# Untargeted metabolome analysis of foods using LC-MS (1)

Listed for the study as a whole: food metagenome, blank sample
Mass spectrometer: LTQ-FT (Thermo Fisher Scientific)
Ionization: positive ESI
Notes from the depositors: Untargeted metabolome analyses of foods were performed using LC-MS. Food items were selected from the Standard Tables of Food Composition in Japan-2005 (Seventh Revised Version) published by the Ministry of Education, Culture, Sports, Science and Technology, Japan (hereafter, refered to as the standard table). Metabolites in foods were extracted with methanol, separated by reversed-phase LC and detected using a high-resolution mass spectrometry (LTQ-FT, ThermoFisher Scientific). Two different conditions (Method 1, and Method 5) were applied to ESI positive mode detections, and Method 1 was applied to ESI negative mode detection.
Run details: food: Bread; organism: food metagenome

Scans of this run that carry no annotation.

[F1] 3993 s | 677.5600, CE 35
353.1266 280
415.0721 171
471.3843 211
510.6122 350
515.4115 345
542.9528 198
581.2988 159
595.1827 146
598.1620 150
601.6766 172
641.5909 140
648.8109 189
659.0705 434
659.6824 999

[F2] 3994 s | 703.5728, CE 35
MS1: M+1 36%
626.5204 113
664.4572 61
685.4624 999
686.5696 245

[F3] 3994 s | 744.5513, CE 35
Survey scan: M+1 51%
524.3964 24
602.9659 80
603.6754 999
613.5464 33
646.2087 56
721.0512 50
727.3638 61
734.8928 59

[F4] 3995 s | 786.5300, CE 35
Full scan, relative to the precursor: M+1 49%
599.3260 21
601.5477 999
603.8394 20
622.3008 29
645.6376 37
688.4459 50
738.5269 47
750.4800 41
756.3716 22
768.4634 120

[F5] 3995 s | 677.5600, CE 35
381.1102 173
398.9443 129
441.4554 242
474.3690 147
497.3185 247
513.4066 180
515.2219 582
528.8671 159
603.1479 130
641.3222 323
647.8732 257
655.0585 185
659.3850 999
663.2007 137

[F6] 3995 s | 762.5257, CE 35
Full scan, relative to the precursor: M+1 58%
334.8207 46
501.4703 95
577.5528 999
621.7781 112
644.8900 47
662.5629 103
668.9443 62
715.1405 91
716.5364 45
717.4017 80
719.5073 54
726.0273 80
727.1330 50
744.1791 191

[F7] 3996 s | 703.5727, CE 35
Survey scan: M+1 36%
364.2210 42
549.1874 32
576.2725 27
580.1395 44
626.5261 67
641.0456 28
685.4984 999
686.5648 233

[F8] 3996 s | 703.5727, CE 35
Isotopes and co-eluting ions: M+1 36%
190.1619 195
377.3599 32
382.0714 110
448.7408 90
489.8179 109
609.1820 138
617.6920 83
669.2438 70
686.1945 46
686.8688 999
687.5501 246

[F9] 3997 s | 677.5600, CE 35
497.4088 540
515.3174 757
533.7650 457
555.4471 448
579.4149 504
585.1056 362
597.3161 524
605.7687 408
613.3566 639
654.0761 599
658.9215 464
659.5922 999
661.6980 948
664.0012 705

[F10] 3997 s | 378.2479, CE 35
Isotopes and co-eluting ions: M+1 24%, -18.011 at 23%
155.0042 142
190.9683 186
216.9338 129
251.2063 355
271.0298 179
278.7429 462
289.0668 221
295.9930 194
329.0157 211
343.2705 176
344.3687 117
360.1618 999
361.0058 862
369.7920 257

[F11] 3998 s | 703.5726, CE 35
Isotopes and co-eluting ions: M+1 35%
329.3015 43
364.4279 102
373.3498 46
554.6513 34
588.9975 32
626.4161 115
643.1677 27
667.0686 74
684.9328 221
685.6287 999

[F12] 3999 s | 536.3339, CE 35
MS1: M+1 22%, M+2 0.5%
500.4479 23
518.3572 999

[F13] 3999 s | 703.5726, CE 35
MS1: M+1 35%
411.3646 74
450.5117 68
459.5334 57
494.2634 90
527.3525 99
529.0563 51
544.3107 74
573.6880 113
597.3401 60
605.2852 130
614.9623 84
686.4446 999
687.4516 683
695.7438 64

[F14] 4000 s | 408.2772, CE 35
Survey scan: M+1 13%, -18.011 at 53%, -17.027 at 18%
142.9120 309
213.1770 139
260.8352 153
323.3502 144
337.3573 349
356.7671 135
359.0534 284
372.3785 239
373.0032 323
387.2843 564
389.8659 143
390.7589 999
398.7196 244
399.3576 210

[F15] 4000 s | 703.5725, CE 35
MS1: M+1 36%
364.4171 67
369.3546 22
385.4473 37
470.3465 54
544.4858 30
604.4257 55
626.5067 120
679.9818 28
684.2488 27
685.5263 999
694.3414 21

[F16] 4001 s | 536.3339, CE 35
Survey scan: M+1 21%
500.3972 22
518.3301 999

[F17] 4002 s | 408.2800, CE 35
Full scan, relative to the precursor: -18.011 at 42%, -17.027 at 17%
183.8577 208
212.2426 154
249.1282 145
279.8452 291
322.3586 204
327.0719 175
337.3214 435
341.1326 272
359.1459 462
372.8781 438
373.9102 158
390.2860 999
391.0840 963
399.8701 250

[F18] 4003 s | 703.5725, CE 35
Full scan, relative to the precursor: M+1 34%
264.3156 29
298.0881 65
364.3625 108
395.1702 42
463.7006 41
513.2620 23
535.5460 22
626.7365 31
627.6047 45
645.3312 21
685.5473 999

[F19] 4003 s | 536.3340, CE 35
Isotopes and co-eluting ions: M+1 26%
500.4061 33
518.4476 999

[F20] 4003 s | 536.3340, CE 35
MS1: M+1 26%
436.4142 22
501.4427 62
518.7254 118
519.3921 999

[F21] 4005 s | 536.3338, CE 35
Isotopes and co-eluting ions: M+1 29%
501.1649 23
518.5588 142
519.4029 999
528.3060 30

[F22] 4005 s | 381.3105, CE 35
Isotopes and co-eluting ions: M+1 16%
363.3634 999
371.7879 26

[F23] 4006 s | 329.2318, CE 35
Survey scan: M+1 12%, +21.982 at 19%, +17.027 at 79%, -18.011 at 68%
183.0347 40
186.9898 64
203.0599 31
213.0328 40
250.9706 160
253.0024 156
257.1848 30
258.0858 28
288.7024 29
294.1682 46
309.2982 25
310.6606 999
311.2805 552
320.1310 38

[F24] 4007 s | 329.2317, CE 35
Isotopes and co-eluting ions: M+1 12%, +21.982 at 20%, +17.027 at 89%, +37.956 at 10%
91.0496 41
138.1644 40
177.2120 25
240.2906 25
241.2208 28
251.1088 144
252.8314 81
269.0914 39
271.2432 30
280.2312 50
288.0532 134
293.3658 102
310.9490 999
319.9896 61

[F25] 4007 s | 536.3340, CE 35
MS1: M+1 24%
501.3936 73
518.3369 124
519.4897 999
528.8089 22

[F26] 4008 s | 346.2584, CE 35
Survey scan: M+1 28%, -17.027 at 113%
257.2858 113
261.1994 93
283.1594 110
289.0955 82
293.1940 82
297.1519 94
310.2145 88
311.0889 219
315.1806 145
316.1175 211
318.2380 157
328.1431 999
328.9976 563
337.1989 98

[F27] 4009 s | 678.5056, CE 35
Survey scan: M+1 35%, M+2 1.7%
330.2432 115
351.3204 999
440.5150 402
451.5217 324
468.3588 827
469.1788 124
515.9496 133
517.4102 138
551.5083 142
569.4428 142
599.3956 133
605.0938 123
661.1138 993
661.8339 164

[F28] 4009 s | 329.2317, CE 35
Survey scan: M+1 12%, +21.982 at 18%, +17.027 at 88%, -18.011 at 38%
197.1340 30
207.1538 59
238.0538 46
250.9662 98
252.9353 69
256.1459 39
270.2627 41
284.8038 72
287.8346 44
293.1670 45
298.9447 40
301.1555 39
310.8062 999
312.1855 54

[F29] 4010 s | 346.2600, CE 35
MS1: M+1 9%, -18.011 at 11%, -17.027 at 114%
117.8744 57
151.0453 94
211.1460 65
229.1978 157
260.9493 71
286.2901 61
293.1204 152
296.9856 58
301.0292 111
311.3354 181
319.3232 63
328.0949 999
329.1025 931
336.8991 446

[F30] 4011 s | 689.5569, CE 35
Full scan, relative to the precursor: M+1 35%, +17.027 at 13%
298.3008 138
376.3917 146
413.0904 186
434.3489 118
506.5577 294
531.1432 206
572.4429 201
589.9371 162
607.9549 357
612.5271 156
653.7421 233
670.4078 199
671.6600 999
672.5191 387

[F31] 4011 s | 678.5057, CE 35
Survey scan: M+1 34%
251.2891 270
271.1686 515
351.4332 999
421.4996 199
440.3188 123
443.7969 345
450.4777 336
468.4934 195
495.6757 232
496.4023 250
515.4796 266
581.0530 124
596.5256 105
661.5342 338

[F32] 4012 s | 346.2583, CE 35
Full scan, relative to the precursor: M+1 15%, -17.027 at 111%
126.9417 167
184.9124 305
188.1166 243
225.2081 169
235.2661 165
249.1041 208
267.2454 179
293.1017 321
297.2057 273
301.1863 167
315.0821 388
328.3650 999
329.1247 645
336.7224 280

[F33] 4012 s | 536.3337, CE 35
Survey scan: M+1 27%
184.0484 524
371.2720 28
409.0527 21
437.3130 42
484.3424 45
519.3552 64
520.4262 999

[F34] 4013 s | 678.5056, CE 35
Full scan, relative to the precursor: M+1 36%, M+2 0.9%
260.1532 138
278.9268 214
298.3253 241
344.9579 127
350.1179 213
399.1530 347
450.3629 472
476.0784 137
495.2404 148
595.9534 571
650.6384 170
659.5382 370
660.6179 999
669.5892 161

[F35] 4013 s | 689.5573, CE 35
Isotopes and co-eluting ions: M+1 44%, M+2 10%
281.3502 161
299.1868 153
336.3201 92
360.2278 79
419.2516 143
503.3981 123
536.4929 213
562.7352 110
568.4388 84
629.4633 146
650.7291 455
653.9316 100
671.4998 999
674.1630 82

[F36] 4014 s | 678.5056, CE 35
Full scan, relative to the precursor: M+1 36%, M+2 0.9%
313.3322 347
321.1136 161
326.9702 278
351.3584 722
451.0484 999
469.8145 156
475.1248 212
515.8489 331
539.8914 290
591.6608 229
610.6747 285
618.5298 718
643.0782 166
661.4629 319

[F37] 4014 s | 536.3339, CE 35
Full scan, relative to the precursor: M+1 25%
183.9928 454
502.3665 31
507.9708 24
520.3336 999

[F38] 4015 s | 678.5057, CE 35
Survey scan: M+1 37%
200.9936 432
280.3492 470
316.1338 366
440.0988 820
496.5423 999
513.5414 372
526.7188 654
541.3777 517
608.4123 527
611.7601 482
635.2529 561
651.9601 594
659.7885 747
660.6552 571

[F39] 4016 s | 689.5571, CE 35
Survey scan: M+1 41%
280.3328 70
281.3240 192
298.2740 157
299.3709 38
300.0118 92
323.2875 65
349.1088 140
359.4443 68
395.7078 131
509.2339 123
527.1778 105
582.4012 37
671.5195 999
677.3976 245

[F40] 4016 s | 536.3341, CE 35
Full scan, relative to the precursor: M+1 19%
183.9632 356
520.3919 999
529.0159 51

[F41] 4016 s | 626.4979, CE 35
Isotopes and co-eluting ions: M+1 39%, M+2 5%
223.0261 303
282.1888 257
297.8127 806
410.4694 266
442.2832 262
464.7763 288
499.3159 266
512.9874 443
517.0024 497
541.8888 367
590.4493 258
606.1163 200
608.1254 820
617.4825 999

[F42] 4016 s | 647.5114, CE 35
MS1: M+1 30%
184.0886 999
299.3113 83
327.3236 84
357.1964 42
417.0458 78
435.5303 116
451.1614 66
469.3876 48
562.1616 62
567.2632 62
570.4072 85
574.0505 246
612.2632 54
629.4861 328

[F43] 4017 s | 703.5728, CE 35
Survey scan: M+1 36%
313.2103 23
413.7962 25
521.5933 25
608.2462 23
626.2693 48
627.2224 49
651.1448 29
658.2792 45
677.9887 55
685.5579 999
686.5178 366

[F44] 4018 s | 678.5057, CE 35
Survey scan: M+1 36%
417.0356 173
468.5674 999
470.1180 359
478.4314 202
480.3411 203
537.3956 253
583.0308 495
592.1642 255
604.8008 197
635.1100 515
642.4018 582
660.0273 223
660.9960 208
668.9797 468

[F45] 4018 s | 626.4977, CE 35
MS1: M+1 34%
208.1767 92
280.0338 195
280.7149 316
298.1748 999
307.0548 92
439.5113 103
450.4919 125
467.1991 107
480.3243 131
558.7917 195
568.9993 192
576.9987 227
583.2083 167
608.4865 554

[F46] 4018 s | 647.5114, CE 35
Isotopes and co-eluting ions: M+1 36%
184.0514 999
239.2119 120
292.2174 128
379.4185 183
483.2170 163
556.6845 120
575.0728 165
586.1344 117
590.5563 137
601.6002 136
611.2648 307
614.4167 265
629.3503 438
630.2486 126

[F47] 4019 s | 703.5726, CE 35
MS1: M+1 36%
298.2304 29
365.2530 21
373.2618 50
519.5303 23
616.5255 35
626.3012 38
657.4577 59
685.4413 999
686.5783 212

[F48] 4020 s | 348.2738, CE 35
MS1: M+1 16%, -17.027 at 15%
196.9480 165
234.2943 235
252.2205 225
263.1352 106
281.2770 381
288.0819 144
295.1023 116
307.2929 219
312.0808 141
312.7423 319
329.2547 161
330.2342 217
331.1527 999
338.9989 108

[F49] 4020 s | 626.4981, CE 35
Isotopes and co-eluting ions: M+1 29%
339.3461 227
370.1866 217
469.3195 86
494.5181 316
505.5711 999
549.9296 708
559.2969 414
575.2894 369
585.2708 790
608.4256 864
615.6556 797

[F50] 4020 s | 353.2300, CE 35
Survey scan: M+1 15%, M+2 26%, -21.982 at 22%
195.0662 157
201.1869 35
221.9256 73
225.1086 218
235.2508 33
241.2079 84
259.1989 65
293.1955 90
311.1866 108
317.2514 65
322.7800 40
335.2500 999
336.1342 60
343.8103 193

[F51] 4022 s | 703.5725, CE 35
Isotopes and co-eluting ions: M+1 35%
373.2560 54
375.3799 443
376.2346 63
501.2158 64
520.4478 90
547.4431 78
549.2240 53
551.9912 75
627.4795 82
659.5513 73
666.9183 168
685.7307 332
686.8038 999
687.6996 630

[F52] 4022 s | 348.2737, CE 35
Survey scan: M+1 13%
154.9757 502
172.8850 999
212.8747 211
235.1956 556
237.0404 205
295.3410 330
299.2508 719
303.0658 370
304.8782 335
308.0297 258
313.0801 260
317.1628 491
329.7136 374
331.3937 623

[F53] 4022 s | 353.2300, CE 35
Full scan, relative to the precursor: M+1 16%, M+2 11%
195.1673 242
205.2393 59
206.9790 47
225.1778 126
242.1929 56
261.1244 51
267.2195 42
268.9973 41
281.1075 63
317.7235 66
321.8171 44
335.2851 999
343.8173 717
351.3582 51

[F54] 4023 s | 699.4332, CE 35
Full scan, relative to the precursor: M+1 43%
333.2901 66
351.2335 46
369.2492 999
386.2099 25

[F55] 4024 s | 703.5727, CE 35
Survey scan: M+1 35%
215.0085 48
236.0652 36
266.3082 54
298.2353 101
364.3710 128
370.3964 39
371.3759 59
372.7943 108
443.5075 32
561.8174 33
573.2128 67
612.5599 24
683.6569 57
685.5239 999

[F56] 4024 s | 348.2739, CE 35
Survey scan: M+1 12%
135.9773 216
172.8594 999
219.9495 181
222.0566 161
263.1508 452
293.9767 173
295.0412 203
298.8246 157
304.2379 472
309.1982 181
310.9308 399
313.3384 548
320.0906 452
331.1935 682

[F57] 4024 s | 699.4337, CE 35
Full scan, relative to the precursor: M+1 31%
333.2863 54
351.2515 32
369.2466 999
386.2086 29

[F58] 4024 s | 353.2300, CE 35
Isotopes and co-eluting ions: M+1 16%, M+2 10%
187.0173 29
195.0169 290
219.9905 41
225.1995 286
237.1652 39
269.0915 53
276.2501 32
293.3505 28
297.2402 31
308.0300 41
335.2268 999
335.9601 55
338.1707 37
344.3293 62

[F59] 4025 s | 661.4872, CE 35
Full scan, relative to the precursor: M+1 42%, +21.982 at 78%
357.3008 204
379.4400 205
419.3522 388
457.3414 276
469.2244 251
513.3477 344
531.3403 202
538.3861 274
616.4168 430
617.2452 306
625.4926 331
643.0793 999
649.0461 297
655.0156 247

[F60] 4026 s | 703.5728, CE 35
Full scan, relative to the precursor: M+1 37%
213.1581 54
298.1306 200
335.3042 56
364.4174 62
369.6558 68
370.9772 81
372.3321 44
373.3187 193
626.3286 110
642.4665 34
654.8994 33
675.9135 72
683.0320 59
685.5739 999

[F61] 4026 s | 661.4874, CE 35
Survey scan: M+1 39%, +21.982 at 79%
441.3102 123
453.1998 188
458.9780 486
481.9202 179
515.4151 798
530.3051 139
554.7814 999
600.5435 114
619.3004 167
627.2859 140
631.6052 139
643.4851 732
649.4297 132
652.8863 611

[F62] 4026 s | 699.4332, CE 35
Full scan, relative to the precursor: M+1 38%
210.9791 21
333.2944 69
351.3947 27
369.2623 999

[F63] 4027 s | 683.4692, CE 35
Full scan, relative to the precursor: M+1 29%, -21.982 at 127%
195.1538 59
317.2729 110
335.3362 121
350.6648 24
353.3376 999
367.3914 21
371.1137 39
385.2767 52
386.2222 26
410.2768 25
670.6252 24

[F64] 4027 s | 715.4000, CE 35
227.0810 87
349.2544 258
367.2261 176
384.6642 329
385.2911 999
386.2610 81
443.1922 83
444.3217 38
553.4877 101
557.0795 51
570.0363 67
587.1420 809
588.1440 332
696.3198 51

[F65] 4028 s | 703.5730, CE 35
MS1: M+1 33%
280.2115 58
298.2838 102
364.2490 101
369.3140 123
370.2689 40
371.3221 218
372.3299 197
373.2882 568
529.6500 64
623.4919 48
626.3337 82
682.0414 59
684.2924 47
685.5351 999

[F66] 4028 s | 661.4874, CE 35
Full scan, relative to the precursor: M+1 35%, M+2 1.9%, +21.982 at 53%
269.0889 120
407.3791 125
433.1273 136
456.1333 183
545.1698 112
550.2465 365
562.7485 186
570.9630 168
629.0215 274
639.0135 111
639.8480 337
642.4136 118
643.4922 999
644.3373 516

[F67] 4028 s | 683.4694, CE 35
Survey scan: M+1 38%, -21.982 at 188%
247.1844 38
299.2250 20
317.2287 132
335.1435 51
353.2256 999
369.3927 59
573.2564 46
602.6901 42
623.7476 21
665.7188 36

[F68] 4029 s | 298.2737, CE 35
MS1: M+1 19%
263.2532 26
280.2509 999

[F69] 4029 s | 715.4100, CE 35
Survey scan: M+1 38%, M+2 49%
227.0226 50
256.9311 29
349.2194 139
367.1979 177
384.3208 122
385.1909 999
386.2727 40
413.1921 29
443.2648 49
553.3917 49
557.2333 34
570.2012 73
587.1480 585
588.2532 205

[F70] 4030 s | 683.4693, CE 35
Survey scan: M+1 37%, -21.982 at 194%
317.2311 98
334.9828 48
353.3283 999
385.2156 30
489.5759 20
608.8343 29
619.7416 22
665.1042 23

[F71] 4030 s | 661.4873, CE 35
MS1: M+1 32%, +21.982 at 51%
443.8070 471
498.3777 329
500.5797 193
531.3893 274
644.4827 999

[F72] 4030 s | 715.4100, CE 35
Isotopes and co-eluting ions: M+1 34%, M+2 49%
227.0708 44
349.1473 189
367.2863 106
385.0474 999
386.2329 37
443.1174 97
444.2558 22
553.4602 27
557.0558 64
570.1922 66
587.1585 840
588.2498 249
696.3359 23
697.3107 23

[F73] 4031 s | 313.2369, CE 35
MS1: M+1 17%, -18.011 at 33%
295.2211 999

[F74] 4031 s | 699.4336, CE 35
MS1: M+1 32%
211.1063 25
333.2573 43
351.2823 37
369.2764 999
370.2640 152
386.4472 27

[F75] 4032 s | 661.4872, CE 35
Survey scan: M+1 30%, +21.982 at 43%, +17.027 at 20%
419.2386 628
463.2832 398
478.2690 315
500.6025 129
515.6204 561
537.8519 158
548.1354 209
555.8098 738
604.4142 252
616.4727 222
627.5407 313
643.4098 468
644.2083 999
645.1894 853

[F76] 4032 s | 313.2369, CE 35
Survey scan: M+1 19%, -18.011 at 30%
277.2042 68
295.1691 999

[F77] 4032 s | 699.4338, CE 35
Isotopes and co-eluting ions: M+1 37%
211.0900 31
333.2806 64
351.2134 35
369.2377 999
370.2296 206

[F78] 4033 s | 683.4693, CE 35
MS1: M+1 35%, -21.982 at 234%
223.0047 22
246.1358 22
317.2009 85
335.1864 76
336.2527 64
353.2668 999
354.2855 567
370.2966 23
385.1669 23
519.2305 25
529.0163 24
570.3571 23
651.6558 115
667.0229 33

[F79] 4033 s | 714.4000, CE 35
347.1871 29
366.3855 25
383.1830 96
384.2025 92
385.2317 167
443.2850 93
557.0886 46
570.1748 51
587.2186 999
696.3557 30

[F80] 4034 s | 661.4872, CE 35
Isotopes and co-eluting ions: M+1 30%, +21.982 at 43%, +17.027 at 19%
250.8696 248
263.1329 94
296.1229 360
311.2462 178
453.0358 146
501.6591 745
562.4714 209
573.6725 106
616.5837 148
626.4370 226
627.0965 387
644.2350 554
645.2729 999

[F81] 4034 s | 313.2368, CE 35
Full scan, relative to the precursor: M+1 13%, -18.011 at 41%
277.2449 67
295.1466 999

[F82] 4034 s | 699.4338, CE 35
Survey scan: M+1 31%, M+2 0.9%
211.0897 22
333.3328 59
351.2789 37
369.2585 999
370.3144 219

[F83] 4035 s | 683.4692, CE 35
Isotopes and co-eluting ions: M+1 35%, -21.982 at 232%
206.1385 43
223.1895 24
306.1776 56
335.2566 93
353.2234 999
354.3073 399
526.2468 40
656.1241 30
670.6557 126

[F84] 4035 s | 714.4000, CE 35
383.1699 95
385.2460 213
412.2171 28
413.3026 25
443.0963 112
553.4478 25
556.2579 26
557.2318 73
570.0408 36
586.6602 146
587.2840 999
678.3719 35
695.7230 26
704.7740 54

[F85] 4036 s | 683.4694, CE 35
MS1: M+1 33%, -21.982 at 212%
224.1601 22
317.3555 75
318.2803 75
335.2066 121
336.3658 70
353.2610 999
354.2650 351
541.2005 25
641.2797 33
666.2787 74

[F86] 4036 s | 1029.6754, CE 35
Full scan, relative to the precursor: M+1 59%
896.4889 999
909.4872 445
994.3116 569
996.2883 340

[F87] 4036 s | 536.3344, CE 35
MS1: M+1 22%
183.9911 28
369.2169 129
500.4721 33
517.7383 98
518.3934 999
527.5770 24

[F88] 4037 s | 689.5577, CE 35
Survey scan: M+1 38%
342.3096 392
347.2134 150
371.2418 230
375.1552 128
488.1398 247
490.0203 141
506.4633 473
515.6213 147
573.3741 269
610.9697 165
633.4974 245
671.5298 999
672.7020 493
680.4602 235

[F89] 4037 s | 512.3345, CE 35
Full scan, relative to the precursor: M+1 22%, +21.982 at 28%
184.0448 694
494.3502 999

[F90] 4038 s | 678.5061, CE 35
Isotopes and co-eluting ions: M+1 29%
212.0408 141
280.1510 175
468.0376 999
469.9479 108
496.4121 194
529.3515 244
539.1867 390
573.1918 479
630.0168 117
640.0914 395
659.1021 214
660.6806 368
661.4040 235

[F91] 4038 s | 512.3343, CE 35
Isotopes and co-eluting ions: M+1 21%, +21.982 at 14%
184.0167 745
494.3990 999
